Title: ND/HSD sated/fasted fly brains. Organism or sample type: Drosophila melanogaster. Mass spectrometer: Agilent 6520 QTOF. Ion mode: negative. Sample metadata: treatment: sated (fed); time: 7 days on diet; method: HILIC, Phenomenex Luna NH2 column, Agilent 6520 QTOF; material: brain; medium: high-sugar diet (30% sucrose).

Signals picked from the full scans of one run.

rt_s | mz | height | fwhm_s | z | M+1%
724 | 332.916 | 3.4e3 | 22 | - | -
724 | 796.419 | 3.1e3 | 21 | - | -
724 | 506.626 | 2.8e3 | 22 | - | -
724 | 1033.988 | 2.7e3 | 33 | - | -
724 | 792.424 | 2.7e3 | 21 | - | -
724 | 208.844 | 2.3e3 | 23 | - | -
725 | 257.924 | 2.8e3 | 23 | - | -
725 | 187.041 | 2.2e3 | 6 | - | -
727 | 316.806 | 2.7e3 | 7 | - | -
727 | 250.834 | 2.2e3 | 7 | - | -
727 | 314.809 | 2.2e3 | 5 | - | -
728 | 256.851 | 3.6e3 | 8 | - | -
728 | 258.847 | 2.9e3 | 9 | - | -
728 | 152.938 | 2.6e3 | 41 | - | -
729 | 116.971 | 9.4e3 | 38 | - | -
729 | 198.892 | 2.6e3 | 13 | - | -
730 | 222.935 | 3.1e3 | 39 | - | -
731 | 304.938 | 4.6e3 | 35 | - | -
731 | 362.976 | 2.8e3 | 36 | - | -
731 | 344.936 | 2.3e3 | 26 | - | -
732 | 223.019 | 6.2e3 | 47 | - | -
732 | 118.969 | 3.7e3 | 31 | - | -
732 | 468.942 | 2.5e3 | 28 | - | -
734 | 305.022 | 8.8e3 | 44 | 1 | 12
734 | 320.971 | 2.7e3 | 31 | - | -
736 | 1040.037 | 7.7e3 | 6 | 1 | 27
738 | 427.015 | 2.9e3 | 40 | - | -
738 | 280.972 | 2.5e3 | 35 | - | -
739 | 345.014 | 6.8e3 | 44 | - | -
739 | 387.024 | 6.4e3 | 36 | - | -
739 | 386.941 | 3.7e3 | 29 | - | -
740 | 492.988 | 3.1e3 | 37 | - | -
741 | 141.016 | 8.8e4 | 59 | - | -
741 | 59.015 | 2.0e4 | 60 | - | -
741 | 410.986 | 6.0e3 | 47 | - | -
741 | 263.011 | 3.1e3 | 53 | - | -
741 | 434.947 | 2.7e3 | 49 | - | -
741 | 469.026 | 2.7e3 | 34 | - | -
742 | 450.977 | 3.0e3 | 22 | - | -
742 | 262.932 | 2.7e3 | 29 | - | -
743 | 328.983 | 9.0e3 | 52 | - | -
748 | 246.897 | 3.0e3 | 43 | - | -
749 | 218.103 | 2.3e3 | 11 | - | -
753 | 181.009 | 3.6e3 | 59 | - | -
753 | 352.861 | 3.3e3 | 41 | - | -
753 | 218.102 | 2.5e3 | 12 | - | -
757 | 280.969 | 2.4e3 | 37 | - | -
758 | 286.973 | 4.7e3 | 55 | 1 | 11
758 | 128.035 | 3.3e3 | 17 | - | -
759 | 142.020 | 4.2e3 | 61 | - | -
759 | 450.973 | 2.7e3 | 21 | - | -
760 | 368.975 | 4.7e3 | 48 | - | -
761 | 352.944 | 3.7e3 | 54 | - | -
763 | 246.980 | 1.1e4 | 61 | - | -
763 | 270.941 | 3.5e3 | 37 | - | -
765 | 286.898 | 2.2e3 | 23 | - | -
770 | 176.983 | 1.4e4 | 92 | - | -
770 | 204.969 | 4.3e3 | 62 | - | -
773 | 334.896 | 2.8e3 | 52 | - | -
773 | 276.942 | 2.3e3 | 56 | - | -
775 | 400.867 | 2.2e3 | 42 | - | -
780 | 294.902 | 4.8e3 | 54 | - | -
782 | 188.939 | 8.4e3 | 67 | - | -
782 | 198.965 | 4.0e3 | 85 | - | -
788 | 228.931 | 3.1e3 | 62 | - | -
788 | 254.960 | 2.8e3 | 15 | - | -
790 | 122.967 | 2.5e3 | 79 | - | -
792 | 254.959 | 2.6e3 | 79 | - | -
822 | 135.029 | 6.0e3 | 21 | 1 | 7
830 | 194.939 | 3.0e3 | 175 | - | -
837 | 131.082 | 2.4e3 | 77 | - | -
839 | 195.083 | 2.2e3 | 25 | - | -
841 | 204.913 | 2.5e3 | 93 | - | -
842 | 207.069 | 2.8e3 | 294 | - | -
847 | 978.986 | 4.8e3 | 15 | 2 | 91
854 | 173.104 | 6.5e3 | 93 | - | -
856 | 964.970 | 4.8e3 | 13 | 2 | 96
877 | 337.077 | 1.3e4 | 14 | 1 | 15
902 | 176.983 | 2.4e3 | 38 | - | -
918 | 174.955 | 2.5e3 | 61 | - | -
932 | 210.916 | 2.6e3 | 52 | - | -
943 | 115.004 | 3.8e3 | 17 | - | -
943 | 303.021 | 3.1e3 | 11 | - | -
944 | 132.030 | 7.4e4 | 15 | 1 | 5
944 | 154.012 | 9.3e3 | 13 | - | -
944 | 169.985 | 9.0e3 | 14 | - | -
945 | 287.049 | 4.7e3 | 9 | 1 | 9
945 | 303.024 | 3.7e3 | 7 | - | -
952 | 301.065 | 2.4e3 | 13 | - | -
955 | 146.046 | 6.7e4 | 13 | 1 | 7
955 | 540.053 | 1.1e4 | 12 | 1 | 22
956 | 184.001 | 7.9e3 | 15 | 1 | 8
956 | 662.100 | 6.8e3 | 12 | 1 | 33
957 | 128.035 | 9.3e3 | 13 | 1 | 7
957 | 578.009 | 2.7e3 | 10 | 1 | 20
958 | 168.028 | 5.9e3 | 13 | - | -
991 | 220.887 | 2.6e3 | 61 | - | -
1003 | 138.940 | 2.4e3 | 84 | - | -
1004 | 192.902 | 2.2e3 | 33 | - | -
1008 | 172.958 | 2.7e4 | 284 | - | -
1008 | 132.936 | 3.9e3 | 93 | - | -
1012 | 293.081 | 4.2e3 | 11 | 1 | 19
1012 | 210.917 | 3.0e3 | 82 | - | -
1012 | 155.947 | 2.8e3 | 58 | - | -
1015 | 217.083 | 4.3e3 | 12 | 1 | 16
1018 | 258.921 | 2.3e3 | 81 | - | -
1019 | 154.947 | 1.9e4 | 187 | - | -
1023 | 445.052 | 2.8e3 | 11 | - | -
1025 | 136.937 | 5.2e3 | 178 | - | -
1025 | 312.060 | 3.3e3 | 12 | 1 | 14
1026 | 274.104 | 2.0e4 | 12 | 1 | 13
1026 | 174.955 | 2.9e3 | 84 | - | -
1029 | 173.957 | 3.2e3 | 63 | - | -
1059 | 288.910 | 2.9e3 | 24 | - | -
1062 | 258.923 | 2.3e3 | 13 | - | -
1063 | 234.925 | 2.3e3 | 12 | - | -
1067 | 288.911 | 3.6e3 | 8 | - | -
1074 | 239.017 | 2.3e3 | 13 | - | -
1075 | 210.923 | 2.4e3 | 15 | - | -
1086 | 364.890 | 4.0e3 | 72 | - | -
1087 | 232.925 | 2.8e4 | 80 | - | -
1087 | 292.892 | 8.5e3 | 111 | 1 | 27
1087 | 233.924 | 4.8e3 | 56 | - | -
1088 | 310.902 | 5.4e3 | 82 | - | -
1088 | 370.869 | 2.8e3 | 87 | - | -
1093 | 560.140 | 4.7e3 | 12 | 1 | 27
1095 | 286.913 | 1.0e4 | 51 | - | -
1095 | 352.858 | 2.2e3 | 60 | 1 | 29
1096 | 288.909 | 4.7e3 | 56 | - | -
1100 | 234.923 | 3.4e3 | 88 | - | -
1108 | 306.077 | 1.6e4 | 22 | 1 | 14
1108 | 210.928 | 3.0e3 | 50 | - | -
1113 | 286.911 | 9.4e3 | 13 | - | -
1113 | 208.935 | 6.4e3 | 42 | - | -
1120 | 207.070 | 2.2e3 | 22 | - | -
1121 | 258.921 | 4.2e3 | 63 | - | -
1123 | 396.865 | 8.5e3 | 21 | 1 | 31
1123 | 248.972 | 7.3e3 | 8 | - | -
1123 | 534.808 | 3.4e3 | 13 | 1 | 45
1123 | 456.831 | 2.8e3 | 15 | 1 | 31
1124 | 291.083 | 2.6e4 | 6 | 1 | 12
1124 | 329.030 | 2.2e4 | 8 | 1 | 13
1124 | 336.899 | 8.4e3 | 45 | 1 | 27
1124 | 474.842 | 7.2e3 | 15 | 1 | 36
1124 | 173.958 | 3.5e3 | 69 | - | -
1125 | 275.090 | 3.7e3 | 5 | - | -
1125 | 351.012 | 3.0e3 | 8 | - | -
1127 | 188.056 | 1.3e4 | 9 | 1 | 9
1127 | 261.073 | 3.5e3 | 8 | - | -
1129 | 344.005 | 7.5e3 | 8 | 1 | 15
1132 | 130.051 | 4.4e4 | 9 | 1 | 6
1132 | 196.022 | 5.6e3 | 8 | - | -
1132 | 156.030 | 5.1e3 | 9 | - | -
1133 | 174.041 | 2.7e5 | 9 | 1 | 9
1133 | 88.041 | 4.9e3 | 9 | - | -
1133 | 211.997 | 2.4e3 | 5 | - | -
1133 | 371.071 | 2.4e3 | 7 | 1 | 27
1134 | 114.020 | 6.3e3 | 8 | - | -
1134 | 115.004 | 5.8e3 | 8 | - | -
1142 | 117.028 | 6.4e3 | 8 | 1 | 10
1142 | 74.033 | 2.7e3 | 8 | - | -
1143 | 137.037 | 4.8e4 | 9 | - | -
1143 | 119.029 | 1.4e4 | 10 | - | -
1143 | 241.012 | 8.9e3 | 8 | - | -
1143 | 133.024 | 8.7e3 | 10 | 1 | 6
1143 | 318.988 | 5.1e3 | 12 | 1 | 16
1143 | 258.932 | 4.1e3 | 14 | - | -
1143 | 207.080 | 2.5e3 | 13 | - | -
1143 | 240.015 | 2.4e3 | 11 | - | -
1146 | 171.016 | 3.1e3 | 10 | - | -
1146 | 135.040 | 3.0e3 | 10 | - | -
1149 | 265.052 | 6.0e4 | 10 | - | -
1149 | 343.029 | 7.6e3 | 11 | - | -
1149 | 96.979 | 3.9e3 | 11 | - | -
1149 | 531.099 | 3.2e3 | 6 | - | -
1149 | 229.025 | 2.8e3 | 8 | - | -
1149 | 190.027 | 2.4e3 | 9 | - | -
1149 | 428.992 | 2.2e3 | 11 | - | -
1150 | 154.957 | 1.9e4 | 16 | - | -
1150 | 259.032 | 5.8e3 | 12 | - | -
1150 | 112.050 | 4.8e3 | 11 | - | -
1150 | 498.980 | 4.4e3 | 11 | 1 | 22
1150 | 264.050 | 3.2e3 | 11 | - | -
1150 | 174.965 | 2.9e3 | 15 | - | -
1150 | 307.007 | 2.4e3 | 10 | - | -
1151 | 266.950 | 2.7e3 | 6 | - | -
1155 | 172.967 | 2.6e4 | 20 | - | -
1155 | 606.078 | 1.4e4 | 10 | 1 | 23
1155 | 396.873 | 5.1e3 | 19 | - | -
1155 | 310.911 | 2.9e3 | 16 | 1 | 27
1156 | 425.085 | 9.5e3 | 9 | 1 | 19
1156 | 348.910 | 2.5e3 | 7 | - | -
1156 | 252.919 | 2.3e3 | 7 | - | -
1156 | 208.939 | 2.2e3 | 10 | - | -
1157 | 336.907 | 8.4e3 | 21 | 1 | 23
1157 | 291.093 | 3.0e3 | 16 | - | -
1158 | 155.949 | 2.2e3 | 22 | - | -
1160 | 292.893 | 5.6e3 | 19 | - | -
1160 | 396.866 | 5.1e3 | 19 | - | -
1160 | 474.846 | 3.6e3 | 29 | 1 | 40
